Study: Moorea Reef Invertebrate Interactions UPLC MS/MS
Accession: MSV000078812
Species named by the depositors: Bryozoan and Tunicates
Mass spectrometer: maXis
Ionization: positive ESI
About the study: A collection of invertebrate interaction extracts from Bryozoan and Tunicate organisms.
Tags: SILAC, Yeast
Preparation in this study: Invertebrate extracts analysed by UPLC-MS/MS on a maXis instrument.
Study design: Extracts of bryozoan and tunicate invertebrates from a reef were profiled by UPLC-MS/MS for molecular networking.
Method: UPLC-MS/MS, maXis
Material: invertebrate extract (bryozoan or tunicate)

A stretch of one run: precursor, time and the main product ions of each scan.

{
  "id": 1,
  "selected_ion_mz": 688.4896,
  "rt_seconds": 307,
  "peakList": {"611.705": 1246, "610.815": 1022, "598.189": 1630, "596.794": 1054, "595.269": 1501, "588.683": 1278, "568.798": 1022, "539.758": 1885, "491.778": 991, "437.269": 1342, "420.179": 1342, "419.250": 1533, "419.214": 927, "414.317": 1598, "413.111": 1278, "369.331": 1150, "360.879": 1246, "340.275": 1246, "324.847": 1182, "296.305": 1501, "296.255": 1214, "277.187": 1022, "276.286": 2876, "275.275": 3579, "274.274": 10000, "262.042": 1214, "167.071": 1342, "115.050": 1885}
}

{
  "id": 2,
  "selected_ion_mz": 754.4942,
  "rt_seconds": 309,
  "peakList": {"751.586": 358, "662.224": 341, "661.303": 461, "659.341": 282, "657.248": 282, "626.751": 316, "548.825": 469, "446.921": 401, "440.210": 793, "439.196": 350, "438.198": 1433, "437.261": 375, "437.193": 3550, "404.153": 512, "355.203": 418, "342.291": 725, "341.288": 4172, "340.833": 350, "340.369": 333, "340.281": 10000, "339.810": 375, "336.124": 273, "313.315": 367, "253.142": 367, "184.073": 367, "181.936": 316, "141.977": 486, "72.982": 290}
}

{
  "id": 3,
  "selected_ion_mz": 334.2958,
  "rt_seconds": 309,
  "peakList": {"334.298": 6724, "315.908": 3362, "311.083": 3540, "290.896": 5488, "286.273": 9116, "276.907": 3362, "270.280": 3716, "257.962": 3274, "255.864": 3098, "254.257": 3806, "244.278": 3274, "243.256": 3806, "242.248": 10000, "242.048": 3628, "239.951": 3452, "235.874": 4602, "217.060": 3628, "208.942": 4336, "204.017": 3716, "184.964": 3894, "164.128": 9824, "162.126": 3894, "161.835": 4868, "140.915": 4690, "133.098": 3452, "132.099": 3716, "119.080": 3008, "104.074": 4424}
}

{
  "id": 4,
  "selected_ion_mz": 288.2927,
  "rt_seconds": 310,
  "peakList": {"270.276": 1604, "269.259": 1493, "260.855": 1829, "253.921": 2537, "244.264": 1455, "243.253": 1567, "242.246": 9814, "230.246": 1604, "220.092": 1642, "206.914": 1530, "203.095": 1381, "199.924": 1978, "194.908": 2052, "169.046": 1791, "153.847": 1829, "118.946": 1865, "116.068": 1493, "113.986": 1791, "109.108": 1567, "107.090": 5596, "106.087": 10000, "104.070": 1865, "102.088": 1343, "100.077": 2090, "98.974": 1680, "88.078": 2052, "88.007": 1978, "61.987": 1567}
}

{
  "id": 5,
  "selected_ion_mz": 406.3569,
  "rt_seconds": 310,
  "peakList": {"406.354": 4490, "363.115": 660, "345.328": 904, "344.312": 2568, "343.184": 918, "337.906": 631, "301.322": 617, "301.293": 2052, "300.289": 10000, "294.025": 688, "289.920": 861, "283.899": 688, "257.262": 631, "256.260": 1908, "249.161": 818, "238.255": 603, "233.090": 789, "229.181": 674, "212.255": 746, "206.897": 631, "198.033": 646, "191.142": 631, "190.139": 660, "176.132": 746, "165.947": 947, "146.116": 617, "120.011": 789, "75.099": 760}
}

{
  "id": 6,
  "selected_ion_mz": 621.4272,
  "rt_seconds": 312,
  "peakList": {"621.425": 10000, "603.127": 647, "601.121": 610, "586.287": 591, "580.867": 850, "522.869": 758, "481.035": 629, "475.333": 739, "470.787": 665, "464.357": 924, "459.339": 684, "451.791": 665, "411.359": 1238, "390.374": 758, "361.276": 795, "360.276": 684, "359.251": 703, "352.383": 961, "324.288": 795, "303.227": 703, "290.920": 758, "259.255": 721, "219.123": 814, "217.078": 814, "187.143": 998, "171.114": 776, "163.108": 776, "157.103": 887}
}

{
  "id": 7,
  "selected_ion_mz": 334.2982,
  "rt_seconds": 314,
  "peakList": {"318.288": 2397, "313.202": 2705, "294.941": 3010, "294.907": 2296, "292.895": 2092, "286.273": 4285, "278.904": 2500, "276.149": 2041, "275.884": 3010, "274.884": 2245, "258.899": 2092, "257.148": 2959, "254.248": 1887, "251.272": 2397, "244.866": 2041, "242.245": 10000, "231.103": 2500, "231.073": 2603, "227.879": 2092, "226.872": 1990, "226.252": 2142, "226.016": 1837, "175.144": 2449, "175.007": 2908, "169.070": 2500, "164.090": 1887, "106.062": 2705, "101.078": 2347}
}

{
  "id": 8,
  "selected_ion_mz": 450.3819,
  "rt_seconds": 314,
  "peakList": {"404.238": 2207, "390.878": 2019, "388.381": 2159, "369.947": 1971, "359.249": 3755, "354.878": 2159, "346.849": 2394, "346.315": 2065, "345.316": 4929, "344.314": 10000, "336.887": 2253, "328.218": 1925, "328.110": 2113, "316.846": 2019, "313.206": 2019, "300.294": 4602, "296.250": 1971, "289.169": 2253, "284.168": 1925, "272.883": 2253, "256.272": 2113, "240.923": 2207, "238.257": 2394, "211.063": 2488, "200.125": 2113, "184.073": 2347, "133.099": 2019, "111.114": 2583}
}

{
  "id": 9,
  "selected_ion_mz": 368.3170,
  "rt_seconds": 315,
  "peakList": {"368.313": 10000, "363.062": 1345, "354.334": 2646, "352.320": 1570, "351.308": 1256, "316.884": 1570, "312.674": 942, "308.811": 1973, "304.874": 2377, "287.119": 897, "282.150": 852, "275.861": 2063, "256.970": 493, "256.087": 1884, "251.944": 2332, "242.965": 1884, "240.917": 1525, "232.936": 1973, "192.139": 1838, "173.128": 2108, "171.114": 1166, "149.096": 2018, "137.114": 1884, "129.874": 1390, "127.031": 1793, "121.103": 1973, "111.045": 1838, "106.082": 1793}
}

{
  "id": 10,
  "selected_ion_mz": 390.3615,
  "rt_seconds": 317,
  "peakList": {"390.357": 6914, "381.994": 771, "359.357": 817, "334.863": 711, "331.165": 681, "329.327": 2163, "328.762": 832, "328.319": 10000, "326.275": 696, "318.167": 787, "309.129": 756, "303.320": 771, "302.084": 666, "285.321": 666, "284.295": 3721, "276.916": 681, "271.881": 666, "266.285": 1271, "256.275": 696, "234.139": 756, "207.051": 711, "192.232": 832, "176.053": 847, "146.116": 1770, "132.123": 862, "132.105": 1453, "131.096": 802, "88.078": 817}
}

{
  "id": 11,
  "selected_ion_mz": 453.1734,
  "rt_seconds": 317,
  "peakList": {"453.169": 2200, "451.431": 2150, "451.381": 3301, "450.374": 5449, "417.862": 2350, "415.293": 2500, "384.911": 2649, "368.822": 2100, "326.875": 2000, "319.122": 2749, "301.291": 3601, "300.324": 2050, "300.287": 10000, "299.232": 2050, "256.265": 2749, "243.045": 2250, "240.016": 2050, "239.262": 2450, "227.075": 2849, "214.976": 2400, "175.147": 2250, "162.073": 2649, "155.108": 2600, "149.098": 2400, "137.133": 2250, "133.103": 2000, "132.097": 4900, "99.041": 2500}
}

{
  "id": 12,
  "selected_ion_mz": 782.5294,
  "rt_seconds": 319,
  "peakList": {"747.981": 842, "697.517": 897, "688.010": 1385, "687.186": 1087, "635.038": 951, "634.727": 897, "626.860": 1060, "621.964": 842, "610.387": 1005, "552.820": 1549, "499.162": 1196, "437.196": 3369, "431.081": 1141, "427.274": 1305, "412.868": 1250, "384.903": 1005, "372.775": 951, "370.321": 1087, "369.313": 815, "368.313": 10000, "363.907": 978, "362.115": 1223, "332.255": 897, "328.297": 1033, "189.964": 924, "184.071": 1658, "139.946": 1087, "121.083": 1414}
}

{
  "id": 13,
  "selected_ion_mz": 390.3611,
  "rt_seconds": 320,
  "peakList": {"390.357": 6040, "330.337": 497, "329.326": 1809, "329.166": 485, "328.320": 10000, "327.292": 520, "318.287": 579, "302.309": 698, "299.156": 508, "285.293": 709, "284.292": 3025, "267.286": 709, "240.876": 603, "240.271": 945, "239.850": 497, "217.923": 508, "216.893": 626, "207.103": 591, "197.128": 485, "194.140": 520, "176.082": 497, "172.974": 485, "149.021": 698, "146.140": 756, "146.115": 1466, "144.919": 579, "132.099": 1572, "109.069": 508}
}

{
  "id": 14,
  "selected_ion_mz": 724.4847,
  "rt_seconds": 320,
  "peakList": {"692.091": 1114, "616.154": 1240, "589.792": 836, "585.525": 1316, "585.256": 937, "583.496": 937, "570.734": 962, "546.153": 1063, "521.114": 1063, "511.295": 1190, "507.779": 861, "475.241": 1038, "456.257": 1316, "448.094": 1215, "439.190": 1266, "438.197": 4253, "437.195": 10000, "424.815": 988, "400.148": 1114, "382.312": 861, "348.885": 937, "338.282": 836, "313.188": 937, "288.932": 1140, "282.935": 836, "184.073": 861, "166.093": 1190, "134.998": 861}
}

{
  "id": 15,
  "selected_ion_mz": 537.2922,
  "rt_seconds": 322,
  "peakList": {"479.227": 3667, "469.166": 4084, "461.182": 3916, "460.337": 8999, "457.376": 4084, "446.858": 3501, "446.762": 4250, "439.325": 10000, "428.881": 5332, "423.325": 3750, "421.303": 9165, "405.330": 3667, "404.293": 5332, "397.254": 3833, "393.134": 3833, "377.467": 4250, "335.257": 3999, "310.904": 3750, "302.181": 3916, "278.158": 4500, "259.200": 4500, "241.195": 3916, "219.170": 3999, "146.991": 4751, "129.145": 3667, "124.076": 3584, "120.954": 6416, "117.062": 3833}
}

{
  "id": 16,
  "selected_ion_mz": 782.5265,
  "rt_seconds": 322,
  "peakList": {"779.376": 1449, "735.038": 1096, "723.864": 1307, "702.723": 1307, "697.697": 1766, "620.771": 1414, "590.093": 1414, "589.706": 1131, "571.467": 1096, "439.197": 1237, "438.199": 2720, "437.190": 3887, "433.207": 1414, "405.326": 1449, "386.032": 1555, "376.903": 1626, "376.112": 1307, "371.873": 1343, "370.315": 2191, "370.195": 1837, "369.307": 2861, "368.312": 10000, "362.729": 1766, "351.137": 1449, "302.311": 1873, "287.160": 1272, "184.072": 3499, "132.084": 1555}
}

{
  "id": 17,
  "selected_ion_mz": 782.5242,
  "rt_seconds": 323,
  "peakList": {"735.038": 1017, "650.317": 944, "645.725": 1089, "634.063": 920, "586.793": 920, "562.379": 1041, "556.860": 1162, "555.106": 1089, "541.178": 1283, "532.781": 1187, "471.668": 1114, "438.198": 1041, "437.190": 3633, "407.845": 872, "405.010": 992, "404.398": 1694, "372.342": 896, "370.888": 872, "370.326": 1114, "369.315": 4456, "369.236": 872, "368.312": 10000, "365.138": 992, "359.980": 1332, "319.304": 1162, "317.097": 1017, "278.902": 1114, "208.000": 896}
}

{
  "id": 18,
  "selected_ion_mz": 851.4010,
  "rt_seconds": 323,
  "peakList": {"825.030": 991, "818.382": 967, "748.064": 1179, "726.168": 920, "670.816": 967, "661.135": 1061, "623.291": 991, "596.959": 778, "553.224": 802, "551.373": 873, "441.376": 755, "441.267": 849, "440.937": 1061, "440.203": 802, "439.203": 1392, "438.195": 3513, "437.910": 1038, "437.243": 1108, "437.194": 10000, "433.224": 825, "389.978": 1014, "383.341": 778, "347.349": 1203, "346.331": 920, "281.142": 1250, "261.041": 873, "203.104": 1155, "139.824": 1203}
}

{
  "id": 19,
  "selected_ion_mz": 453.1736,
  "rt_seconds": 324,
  "peakList": {"453.180": 10000, "433.853": 7798, "415.869": 7119, "391.243": 5762, "372.272": 7456, "371.241": 5425, "356.889": 5591, "337.372": 6777, "329.145": 6777, "323.236": 5762, "317.076": 6948, "302.116": 9829, "293.061": 7119, "290.856": 7119, "271.278": 5425, "268.165": 6104, "267.293": 6777, "265.197": 8135, "252.914": 8135, "241.192": 5254, "235.130": 6440, "234.024": 5762, "214.021": 6104, "187.026": 5762, "184.075": 9829, "135.109": 6777, "123.121": 5254, "114.924": 5933}
}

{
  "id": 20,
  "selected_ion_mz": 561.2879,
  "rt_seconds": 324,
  "peakList": {"561.281": 9189, "559.263": 10000, "540.281": 3694, "488.352": 3513, "484.803": 4055, "484.177": 3513, "476.792": 3875, "461.699": 4685, "461.336": 3694, "453.107": 3694, "449.414": 4775, "430.838": 3333, "424.463": 5405, "388.149": 3784, "382.772": 4143, "292.892": 7930, "292.095": 5044, "274.881": 4414, "259.210": 3784, "259.110": 5493, "256.877": 4055, "254.111": 4324, "227.177": 4233, "184.071": 7568, "177.953": 4956, "155.006": 3513, "142.938": 6484, "125.168": 5137}
}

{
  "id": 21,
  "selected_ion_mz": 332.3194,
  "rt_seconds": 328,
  "peakList": {"332.317": 8628, "330.336": 2417, "315.307": 2252, "301.300": 2417, "300.278": 2362, "275.125": 3242, "271.280": 4341, "270.277": 10000, "265.968": 2472, "249.183": 2527, "244.256": 2142, "243.908": 2803, "237.233": 3132, "228.892": 2032, "228.231": 2637, "209.040": 2583, "201.205": 6484, "200.199": 6099, "184.089": 3682, "179.981": 2583, "175.115": 2693, "155.083": 2637, "145.077": 2913, "131.855": 3076, "122.867": 2032, "102.092": 2472, "93.077": 2693, "75.875": 2417}
}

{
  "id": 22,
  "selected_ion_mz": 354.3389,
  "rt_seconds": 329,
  "peakList": {"354.335": 10000, "352.312": 1841, "337.292": 2332, "336.329": 3191, "329.203": 2515, "326.854": 2271, "286.119": 2332, "285.178": 3252, "285.141": 2515, "270.267": 2576, "253.136": 2639, "252.911": 3252, "250.255": 2025, "249.918": 2454, "248.951": 1779, "240.161": 2576, "231.929": 1779, "227.177": 2025, "212.922": 2700, "195.170": 2332, "194.909": 3865, "180.184": 1841, "179.839": 2208, "174.944": 2454, "141.048": 2147, "129.066": 2393, "127.036": 2332, "109.111": 2883}
}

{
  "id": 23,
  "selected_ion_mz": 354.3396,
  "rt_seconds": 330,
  "peakList": {"352.304": 10000, "337.325": 6836, "326.839": 8000, "317.940": 8503, "309.115": 7667, "299.273": 5667, "294.838": 6836, "281.095": 6000, "274.159": 6169, "269.120": 6667, "251.124": 8333, "232.927": 8333, "212.919": 6667, "200.152": 8333, "194.900": 5836, "173.094": 5836, "166.124": 6503, "162.945": 6169, "158.049": 7836, "149.062": 6503, "143.081": 5836, "135.123": 8667, "123.105": 8000, "115.035": 6836, "111.083": 8169, "107.096": 9169, "106.090": 5667, "95.081": 7667}
}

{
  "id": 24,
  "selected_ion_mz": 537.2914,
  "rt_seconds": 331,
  "peakList": {"481.224": 4473, "470.117": 2896, "449.207": 3420, "440.325": 5459, "439.365": 3882, "439.310": 10000, "439.246": 3354, "436.039": 3093, "425.225": 2896, "421.832": 3027, "421.306": 6777, "416.850": 2764, "374.335": 2896, "325.302": 3223, "290.211": 3420, "261.147": 3420, "253.199": 2764, "240.095": 3027, "235.144": 3552, "228.973": 2764, "219.169": 3618, "216.167": 3354, "201.161": 3027, "187.113": 3750, "184.078": 2896, "173.131": 3486, "164.921": 3157, "149.101": 3157}
}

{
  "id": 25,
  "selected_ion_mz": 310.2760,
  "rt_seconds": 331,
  "peakList": {"293.180": 7807, "291.283": 6249, "268.924": 7183, "251.119": 8746, "248.232": 6716, "238.257": 8746, "233.859": 6559, "231.069": 9685, "226.165": 5624, "221.111": 6401, "221.067": 7183, "199.127": 7498, "197.080": 5310, "194.972": 9838, "177.161": 5624, "172.966": 9061, "164.962": 5777, "145.005": 5467, "133.103": 6401, "131.005": 7655, "126.970": 6716, "120.086": 10000, "119.082": 7655, "117.066": 9061, "114.122": 7655, "109.104": 5624, "98.960": 5310, "66.885": 9528}
}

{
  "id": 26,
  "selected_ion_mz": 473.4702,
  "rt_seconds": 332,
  "peakList": {"443.249": 2135, "432.846": 2191, "409.183": 2079, "391.182": 2416, "377.324": 2247, "364.837": 2247, "352.901": 2079, "338.893": 3652, "324.868": 2360, "309.212": 2922, "298.878": 3091, "296.154": 2303, "280.948": 2303, "257.269": 2698, "256.260": 10000, "226.138": 2529, "201.202": 3035, "200.201": 9102, "200.175": 3989, "199.141": 2922, "195.044": 2135, "192.031": 3147, "172.966": 2360, "155.988": 3372, "148.097": 3147, "146.995": 2023, "136.956": 3877, "135.003": 2079}
}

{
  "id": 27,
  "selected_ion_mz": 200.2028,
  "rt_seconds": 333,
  "peakList": {"194.986": 4399, "193.993": 3921, "189.113": 3440, "187.113": 2881, "180.063": 2720, "176.980": 7842, "174.980": 3040, "161.992": 3440, "159.081": 3359, "158.969": 5518, "157.975": 2639, "156.996": 3279, "156.962": 10000, "145.041": 2959, "140.960": 8721, "138.957": 3521, "131.979": 2800, "131.050": 4399, "131.019": 3601, "122.948": 3279, "121.101": 3679, "116.933": 4641, "114.109": 2639, "106.987": 3679, "105.017": 4319, "103.052": 3040, "97.991": 3040, "72.971": 3040}
}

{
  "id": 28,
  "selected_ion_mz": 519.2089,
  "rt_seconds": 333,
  "peakList": {"517.161": 5527, "514.629": 2032, "502.340": 1910, "500.318": 3008, "480.224": 2032, "458.120": 2399, "444.167": 1708, "440.255": 2642, "439.246": 8740, "437.195": 2603, "421.232": 3455, "409.178": 1870, "392.873": 1830, "370.846": 2073, "368.315": 1708, "359.312": 2114, "348.195": 1910, "326.696": 2114, "325.285": 1748, "322.117": 1748, "273.254": 1951, "266.942": 1666, "244.224": 1708, "184.072": 10000, "142.937": 5283, "105.107": 1666, "96.923": 1626, "60.069": 1910}
}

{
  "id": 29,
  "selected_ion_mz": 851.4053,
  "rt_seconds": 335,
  "peakList": {"820.306": 281, "810.067": 289, "763.224": 305, "740.158": 297, "728.806": 338, "585.260": 372, "554.188": 347, "550.196": 281, "453.232": 273, "441.016": 314, "440.198": 388, "439.199": 1115, "439.160": 487, "438.489": 281, "438.351": 512, "438.195": 3203, "437.192": 10000, "435.852": 281, "409.183": 479, "382.916": 413, "377.459": 347, "368.311": 273, "345.702": 405, "340.287": 338, "331.180": 314, "302.295": 322, "257.187": 388, "215.131": 405}
}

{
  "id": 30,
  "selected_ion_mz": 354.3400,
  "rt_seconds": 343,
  "peakList": {"336.325": 6400, "331.201": 4300, "325.101": 4899, "310.304": 3998, "309.850": 4099, "266.949": 6498, "258.283": 3998, "241.303": 4798, "232.126": 5000, "229.121": 3698, "228.901": 4199, "219.017": 4798, "213.038": 4499, "197.905": 4300, "194.906": 4600, "181.125": 5599, "179.141": 5498, "174.997": 4698, "169.953": 5700, "167.953": 4499, "166.910": 4600, "159.079": 4199, "154.015": 4600, "125.064": 4698, "106.085": 10000, "106.066": 5300, "105.068": 4300, "98.093": 4499}
}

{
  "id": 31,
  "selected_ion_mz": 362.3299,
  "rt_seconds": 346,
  "peakList": {"344.356": 3594, "344.327": 2754, "315.309": 2576, "311.859": 3113, "305.207": 2815, "302.925": 2576, "300.884": 3594, "298.300": 2935, "292.915": 2515, "270.277": 10000, "266.069": 2455, "253.873": 2455, "237.187": 2815, "228.235": 4971, "227.048": 2455, "226.919": 3533, "224.126": 2993, "219.058": 2754, "218.884": 2515, "206.011": 3113, "188.943": 2935, "187.069": 3174, "169.103": 3054, "161.095": 3652, "116.928": 3113, "116.110": 2634, "104.106": 5269, "102.089": 2754}
}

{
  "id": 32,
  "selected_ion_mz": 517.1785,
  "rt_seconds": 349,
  "peakList": {"499.219": 973, "498.189": 933, "496.579": 953, "483.004": 994, "476.209": 994, "462.536": 973, "458.269": 1115, "457.231": 2271, "452.276": 912, "451.211": 994, "399.261": 933, "388.160": 892, "354.158": 1257, "313.276": 1115, "311.865": 953, "311.256": 2271, "292.952": 953, "275.005": 973, "263.027": 1135, "252.174": 1318, "234.288": 994, "185.074": 994, "184.073": 10000, "176.140": 973, "147.113": 994, "146.980": 1561, "125.000": 1663, "121.099": 994}
}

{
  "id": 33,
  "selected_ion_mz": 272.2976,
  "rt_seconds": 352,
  "peakList": {"270.311": 10000, "270.275": 2733, "265.171": 4187, "256.257": 3313, "256.182": 3604, "252.974": 2442, "252.263": 2558, "248.951": 2442, "235.203": 2442, "216.987": 2326, "210.967": 4362, "194.972": 2326, "192.961": 3024, "172.945": 3198, "172.880": 2675, "170.997": 3489, "159.189": 2151, "158.928": 3082, "154.939": 2326, "142.051": 3140, "139.155": 2616, "135.081": 2326, "134.936": 2209, "131.002": 2384, "127.109": 3198, "118.920": 2965, "111.045": 2791, "97.130": 4127}
}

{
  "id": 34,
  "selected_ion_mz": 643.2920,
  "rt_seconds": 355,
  "peakList": {"643.289": 2273, "619.309": 1250, "588.996": 1193, "581.279": 1250, "532.826": 1278, "510.172": 1307, "498.811": 1364, "486.841": 1364, "486.078": 1648, "397.341": 1193, "385.279": 1307, "365.123": 1193, "362.282": 1818, "361.275": 2415, "338.872": 1562, "315.035": 1505, "305.027": 1733, "285.151": 1477, "285.028": 1250, "284.023": 1165, "283.019": 10000, "275.177": 1477, "267.069": 1364, "265.006": 1335, "185.127": 1278, "161.091": 1421, "104.112": 1903, "99.081": 1307}
}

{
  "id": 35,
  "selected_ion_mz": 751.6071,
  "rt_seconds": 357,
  "peakList": {"747.598": 578, "746.269": 578, "709.387": 564, "688.434": 757, "633.141": 550, "584.189": 578, "578.281": 633, "566.565": 660, "566.319": 523, "563.332": 715, "551.036": 674, "479.205": 550, "473.237": 523, "439.210": 550, "438.201": 715, "437.192": 743, "363.267": 564, "339.302": 1128, "338.299": 619, "186.072": 1142, "185.077": 591, "184.073": 10000, "183.827": 605, "183.798": 674, "164.921": 523, "150.835": 853, "124.999": 646, "109.102": 633}
}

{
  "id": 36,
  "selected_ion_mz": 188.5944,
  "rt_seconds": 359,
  "peakList": {"186.931": 4480, "184.173": 3521, "183.000": 2720, "181.983": 4480, "177.092": 4319, "174.960": 3999, "173.930": 3601, "165.088": 9761, "159.069": 4480, "157.063": 3921, "156.994": 3601, "156.082": 10000, "153.000": 3521, "148.068": 5679, "147.089": 2561, "147.068": 3120, "146.109": 3999, "139.063": 3521, "138.089": 4719, "138.068": 5518, "132.823": 3840, "129.063": 3359, "125.095": 2639, "118.972": 3760, "117.974": 4480, "52.075": 2720}
}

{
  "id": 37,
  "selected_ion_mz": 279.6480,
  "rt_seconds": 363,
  "peakList": {"277.160": 2896, "262.157": 3723, "260.967": 2759, "236.944": 2827, "230.903": 3311, "226.012": 2896, "222.139": 2966, "221.102": 3171, "210.970": 3379, "198.221": 3655, "194.059": 3311, "189.126": 2827, "186.078": 3103, "184.072": 10000, "181.025": 6138, "180.953": 2966, "175.107": 3723, "168.029": 2827, "167.048": 3999, "162.945": 3586, "161.125": 2690, "161.097": 9932, "149.022": 6553, "143.996": 2966, "129.088": 3518, "104.118": 3035, "47.917": 3518, "46.946": 3794}
}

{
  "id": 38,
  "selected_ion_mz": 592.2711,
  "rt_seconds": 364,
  "peakList": {"590.320": 1782, "532.250": 2421, "531.320": 1968, "531.245": 10000, "507.240": 1516, "505.230": 6753, "492.576": 1356, "487.226": 2581, "441.045": 1356, "407.260": 4495, "386.276": 3804, "385.273": 4814, "380.308": 1356, "367.342": 1622, "332.190": 1835, "284.312": 1622, "240.108": 1462, "210.970": 1462, "207.997": 1915, "195.002": 2874, "184.072": 2367, "162.106": 1329, "156.091": 1516, "146.981": 3403, "121.100": 1356, "107.086": 1437, "104.106": 2874, "100.051": 1595}
}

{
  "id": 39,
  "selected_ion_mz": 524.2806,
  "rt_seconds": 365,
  "peakList": {"522.385": 917, "482.239": 1954, "481.229": 10000, "480.202": 917, "464.215": 887, "463.226": 842, "463.213": 827, "462.250": 857, "428.838": 797, "402.260": 812, "386.274": 827, "385.267": 2571, "366.919": 827, "361.274": 887, "361.132": 767, "353.720": 842, "261.154": 872, "217.037": 947, "216.059": 812, "199.146": 752, "195.002": 1218, "184.068": 842, "176.989": 812, "163.988": 842, "161.092": 872, "136.946": 812, "119.089": 1008, "101.060": 767}
}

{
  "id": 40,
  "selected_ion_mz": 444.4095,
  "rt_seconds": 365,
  "peakList": {"442.384": 5226, "428.385": 1015, "419.175": 972, "414.300": 972, "384.373": 1771, "383.369": 3779, "382.877": 1037, "382.365": 10000, "381.348": 1901, "380.348": 2268, "369.900": 1166, "341.171": 972, "339.342": 1469, "338.339": 6674, "336.324": 1469, "318.352": 1015, "309.289": 1015, "296.072": 1209, "272.222": 1080, "263.302": 1080, "247.037": 1080, "237.187": 1188, "236.153": 1231, "211.196": 1102, "180.091": 1166, "135.081": 1188, "132.100": 3457, "97.103": 1404}
}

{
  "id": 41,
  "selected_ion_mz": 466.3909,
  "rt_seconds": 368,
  "peakList": {"466.386": 10000, "464.373": 2269, "423.256": 740, "409.287": 691, "395.781": 707, "394.828": 707, "393.823": 1020, "391.835": 888, "353.261": 691, "327.282": 872, "325.273": 2467, "318.863": 724, "301.145": 724, "300.025": 773, "298.057": 987, "294.135": 707, "288.274": 724, "280.889": 1003, "261.161": 1464, "255.194": 773, "239.145": 806, "185.076": 905, "184.070": 1382, "181.031": 839, "172.823": 707, "135.001": 822, "104.107": 855, "81.053": 855}
}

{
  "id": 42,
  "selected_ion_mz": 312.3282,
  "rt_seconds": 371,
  "peakList": {"312.324": 10000, "310.307": 2671, "294.916": 2042, "290.886": 2198, "276.912": 3247, "266.296": 2095, "260.925": 1990, "259.889": 2251, "258.274": 6284, "258.039": 2095, "254.958": 2251, "252.905": 1990, "241.022": 2722, "240.941": 2932, "212.032": 1990, "202.214": 5078, "196.983": 2303, "192.953": 2776, "186.988": 2878, "184.065": 2461, "174.203": 2146, "174.183": 2198, "154.937": 1990, "143.086": 1990, "139.972": 1990, "135.922": 3455, "135.104": 2776, "105.068": 2461}
}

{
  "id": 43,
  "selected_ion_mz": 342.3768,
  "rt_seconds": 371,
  "peakList": {"342.374": 10000, "333.260": 3501, "323.225": 3501, "312.368": 3357, "305.923": 3643, "305.155": 3572, "296.294": 3572, "254.111": 3999, "248.929": 3428, "230.245": 4358, "210.982": 3501, "203.214": 3713, "203.158": 4929, "202.215": 3215, "202.157": 8213, "188.132": 3501, "187.133": 3787, "182.831": 3572, "160.079": 3357, "159.106": 3142, "149.137": 3428, "146.099": 4214, "144.072": 3286, "132.078": 4570, "124.986": 3501, "124.009": 4072, "112.112": 4214, "74.086": 3713}
}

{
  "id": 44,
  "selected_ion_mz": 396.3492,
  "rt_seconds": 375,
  "peakList": {"396.344": 10000, "382.364": 414, "357.174": 205, "352.317": 214, "341.267": 257, "338.887": 266, "338.340": 1360, "334.035": 253, "325.877": 231, "322.868": 196, "306.094": 196, "296.297": 627, "266.894": 296, "263.170": 240, "252.146": 205, "246.144": 257, "235.270": 222, "228.988": 296, "202.962": 214, "196.974": 196, "185.076": 235, "172.958": 279, "169.083": 222, "166.948": 205, "156.979": 244, "147.082": 235, "136.934": 201, "127.089": 192}
}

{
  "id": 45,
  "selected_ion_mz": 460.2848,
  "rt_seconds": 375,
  "peakList": {"439.322": 944, "418.238": 1287, "417.234": 7031, "406.300": 927, "401.384": 995, "400.377": 2435, "398.123": 892, "370.368": 944, "358.875": 1029, "358.353": 909, "357.354": 2949, "356.427": 1046, "356.352": 10000, "337.273": 1492, "319.208": 909, "300.286": 840, "286.308": 875, "261.157": 1046, "252.914": 961, "252.102": 858, "191.063": 840, "176.990": 1836, "172.141": 944, "146.120": 1578, "146.006": 858, "133.064": 892, "132.100": 978, "127.063": 961}
}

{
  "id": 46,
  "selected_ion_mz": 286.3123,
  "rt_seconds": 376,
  "peakList": {"286.310": 10000, "269.302": 2400, "268.294": 6973, "263.086": 2400, "240.917": 2971, "239.090": 2515, "237.920": 3657, "237.095": 2571, "225.113": 2571, "224.896": 2285, "205.926": 2742, "196.927": 4058, "196.208": 3257, "191.960": 2457, "191.035": 2742, "172.947": 2457, "172.010": 2629, "170.927": 2629, "162.948": 2285, "159.099": 2343, "138.883": 2457, "136.933": 5659, "131.087": 2515, "118.921": 2515, "109.065": 2686, "105.072": 2800, "97.105": 2172, "94.884": 2172}
}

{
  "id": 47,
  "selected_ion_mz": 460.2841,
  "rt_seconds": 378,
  "peakList": {"419.254": 4731, "418.087": 2874, "417.238": 10000, "412.376": 2935, "400.375": 6406, "387.386": 2935, "378.140": 3054, "357.356": 4192, "356.348": 8501, "342.275": 2874, "338.268": 2874, "337.380": 2935, "320.268": 2874, "312.331": 6885, "295.132": 3533, "290.307": 3652, "286.244": 2874, "286.203": 3594, "256.258": 3953, "251.250": 3594, "244.226": 2993, "236.153": 3293, "184.074": 3474, "180.109": 3232, "176.991": 8740, "174.073": 5151, "145.994": 5928, "120.962": 2993}
}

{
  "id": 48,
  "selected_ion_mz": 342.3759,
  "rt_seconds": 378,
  "peakList": {"324.358": 7547, "323.923": 3365, "321.226": 3910, "312.330": 3365, "300.166": 3729, "298.310": 3818, "283.287": 3547, "282.284": 4184, "279.211": 3637, "272.177": 4092, "267.290": 3455, "240.229": 4821, "231.245": 6000, "230.250": 7094, "230.140": 3274, "217.873": 6000, "215.128": 3365, "212.749": 3637, "212.229": 5637, "186.032": 5274, "174.183": 10000, "172.065": 4457, "169.049": 4092, "162.953": 4274, "160.896": 3547, "156.172": 4457, "141.833": 4547, "125.002": 5094}
}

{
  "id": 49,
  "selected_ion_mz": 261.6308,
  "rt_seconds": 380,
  "peakList": {"259.242": 3511, "236.946": 5498, "231.248": 3665, "226.096": 3589, "218.937": 3281, "217.991": 3665, "210.971": 3511, "205.147": 4504, "200.924": 3359, "197.984": 5112, "196.919": 3665, "192.959": 4199, "186.931": 3511, "181.031": 4045, "176.984": 3816, "172.952": 7100, "162.940": 3511, "154.939": 4275, "153.056": 3435, "137.928": 3740, "136.947": 3281, "136.929": 10000, "133.099": 3359, "131.087": 3281, "122.099": 3894, "118.918": 7178, "112.994": 3816, "104.105": 3665}
}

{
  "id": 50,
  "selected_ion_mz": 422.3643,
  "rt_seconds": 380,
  "peakList": {"420.391": 9195, "419.395": 4444, "405.250": 4951, "404.301": 4951, "361.132": 5153, "348.288": 5353, "340.107": 4546, "337.318": 4951, "331.216": 4748, "321.133": 5254, "302.911": 5556, "284.248": 4951, "281.055": 4444, "278.145": 4647, "256.261": 10000, "250.929": 5659, "233.145": 6163, "230.094": 4748, "214.082": 4849, "210.968": 5254, "194.135": 4748, "185.910": 4951, "184.041": 4343, "182.039": 4343, "153.034": 5153, "149.091": 4748, "133.105": 4647, "123.046": 4647}
}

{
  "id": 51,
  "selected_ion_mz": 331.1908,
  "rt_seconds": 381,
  "peakList": {"314.344": 3082, "312.322": 10000, "290.896": 4287, "287.065": 3007, "282.307": 2781, "268.298": 8874, "266.280": 2706, "261.067": 2706, "252.905": 3609, "249.105": 2631, "247.951": 2932, "246.990": 3158, "241.013": 3760, "232.912": 3685, "230.250": 5187, "211.974": 3007, "208.100": 3459, "202.920": 2857, "193.166": 3384, "192.956": 4588, "190.862": 3233, "161.995": 2631, "118.920": 3685, "114.124": 3760, "106.090": 6466, "103.098": 3459, "102.093": 7821, "86.912": 4061}
}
